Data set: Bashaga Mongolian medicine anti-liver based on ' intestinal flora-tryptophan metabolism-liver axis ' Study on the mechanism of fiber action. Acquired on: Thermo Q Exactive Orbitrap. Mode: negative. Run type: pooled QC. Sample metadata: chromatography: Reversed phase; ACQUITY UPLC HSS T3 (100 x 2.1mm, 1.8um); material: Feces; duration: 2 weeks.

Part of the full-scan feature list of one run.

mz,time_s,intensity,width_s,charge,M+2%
322.8869,10,2.3e4,22,-,-
345.8321,12,2.6e4,43,-,-
333.7689,20,2.2e4,41,-,-
174.8408,29,2.4e4,39,-,-
341.8362,31,5.1e4,48,-,-
211.9139,31,2.5e4,22,-,-
226.9088,33,7.6e4,54,-,-
424.7831,36,2.2e4,28,-,-
263.8662,40,4.3e4,28,-,-
247.8923,44,1.7e5,50,-,-
202.8679,44,2.3e4,22,-,-
284.9013,44,2.2e4,41,-,-
163.9278,46,1.4e5,54,-,-
220.8725,46,2.8e4,15,-,-
152.8940,46,2.7e4,48,-,-
337.8766,46,2.3e4,33,-,-
146.9376,49,4.7e5,56,-,-
102.9475,49,1.0e5,54,-,-
420.8141,49,4.4e4,50,-,-
305.8404,49,4.1e4,48,-,-
125.8720,51,3.9e5,9,-,-
116.9233,51,3.7e4,39,-,-
144.9422,53,3.1e4,48,-,-
213.8737,53,2.2e4,30,-,-
308.8640,53,2.2e4,33,-,-
244.9031,53,2.1e4,9,-,-
320.8863,55,5.8e4,54,-,-
292.8963,57,4.1e5,8,-,-
230.9085,57,3.5e5,10,-,-
164.9339,57,2.5e5,6,-,-
277.9034,57,1.5e5,8,-,-
197.8891,57,9.6e4,10,-,-
247.9110,57,7.9e4,10,-,-
153.8990,57,5.8e4,17,-,-
304.9081,59,4.8e5,12,-,-
148.9487,59,4.3e5,12,-,-
322.9169,59,3.5e5,8,-,-
321.8984,59,2.0e5,8,-,-
384.9238,59,2.0e5,8,-,-
236.9322,59,1.7e5,8,-,-
278.9075,59,1.6e5,8,-,-
156.9619,61,5.0e5,10,-,-
270.9433,61,5.0e5,8,1,-
293.9441,61,4.5e5,8,-,-
298.8836,61,3.6e5,8,-,-
590.9019,61,3.3e5,8,-,-
234.9348,61,2.9e5,8,-,-
216.9686,61,2.9e5,8,-,-
228.9691,61,2.4e5,10,-,-
307.9243,61,2.1e5,8,-,-
256.9639,61,2.0e5,8,-,-
292.9295,61,1.9e5,8,-,-
428.8404,61,1.8e5,12,-,-
266.9248,61,1.6e5,8,-,-
102.9874,61,1.4e5,10,-,-
200.9733,61,1.1e5,8,-,-
286.9208,63,1.7e5,6,-,-
276.9140,63,1.6e5,12,-,-
443.9088,63,1.6e5,8,-,-
118.9650,63,9.6e4,10,-,-
144.9224,65,3.0e5,8,-,-
100.9323,65,2.9e5,19,-,-
411.8792,67,5.2e5,8,-,-
362.9409,67,4.0e5,10,-,-
259.9298,67,2.8e5,8,-,-
414.8601,67,1.5e5,12,-,-
248.9601,69,4.5e5,8,-,-
190.9277,69,3.2e5,10,-,-
130.9565,69,2.8e5,8,-,-
241.0921,69,1.7e5,15,-,-
345.8892,69,1.2e5,19,-,-
192.9282,69,1.0e5,8,-,-
300.8987,69,4.1e4,8,-,-
146.9649,72,4.6e5,8,-,-
173.1035,72,3.6e5,10,-,-
162.9390,72,2.6e5,6,-,-
172.0090,72,1.8e5,10,-,-
118.9296,74,2.7e5,6,-,-
307.1511,74,1.2e5,12,-,-
164.9264,74,1.2e5,19,-,-
124.0062,76,5.1e5,10,-,-
307.9149,76,4.9e5,10,-,-
289.1405,76,4.4e5,10,-,-
203.9912,76,3.6e5,8,-,-
175.0715,76,3.4e5,10,-,-
219.8449,76,3.4e5,8,-,-
168.0268,76,3.0e5,8,-,-
177.8439,76,2.9e5,8,-,-
204.0038,76,2.9e5,8,-,-
302.1356,76,2.8e5,13,-,-
134.8640,76,2.7e5,14,-,-
179.8411,76,2.6e5,8,-,-
154.0169,76,2.3e5,10,-,-
242.0515,76,2.2e5,14,-,-
221.8421,76,1.8e5,8,-,-
390.1519,76,1.8e5,8,-,-
156.8944,76,9.8e4,6,-,-
227.1145,76,8.2e4,8,-,-
255.0739,76,4.9e4,12,-,-
306.9989,78,5.0e5,12,-,-
